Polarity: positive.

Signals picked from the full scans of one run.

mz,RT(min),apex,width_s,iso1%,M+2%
676.680,15.48,1.7e1,7,-,-
609.643,15.48,1.2e1,5,-,-
485.286,15.48,1.0e1,2,-,-
111.892,15.48,9.1e0,3,-,-
671.620,15.48,9.1e0,4,-,-
664.661,15.49,2.7e1,9,-,-
582.595,15.49,2.5e1,4,-,-
617.587,15.49,1.4e1,4,-,-
603.551,15.49,1.4e1,5,-,-
730.439,15.49,1.3e1,4,-,-
183.959,15.49,1.1e1,5,-,-
504.459,15.49,1.0e1,8,-,-
145.958,15.50,4.8e1,13,-,-
245.881,15.50,3.7e1,4,-,-
633.605,15.50,2.0e1,6,-,-
591.571,15.50,1.6e1,6,-,-
244.882,15.50,1.5e1,5,-,-
273.165,15.51,1.8e1,6,-,-
651.594,15.51,1.2e1,4,-,-
157.087,15.51,9.1e0,8,-,-
451.782,15.51,8.3e0,5,-,-
524.517,15.52,3.5e1,6,-,-
604.571,15.52,3.1e1,3,-,-
317.279,15.52,1.9e1,5,-,-
590.563,15.53,4.0e1,4,-,-
453.787,15.53,3.2e1,13,-,-
565.553,15.53,2.8e1,5,-,-
286.902,15.53,2.2e1,4,-,-
588.551,15.53,2.1e1,5,-,-
553.556,15.53,1.9e1,3,-,-
561.522,15.53,1.4e1,4,-,-
124.967,15.53,1.3e1,4,-,-
113.963,15.53,1.3e1,4,-,-
578.564,15.53,4.4e1,10,-,-
536.519,15.53,3.7e1,6,-,-
636.646,15.53,2.9e1,7,-,-
138.982,15.53,2.6e1,6,-,-
142.990,15.53,2.6e1,3,-,-
114.014,15.53,1.9e1,4,-,-
619.589,15.53,1.8e1,3,-,-
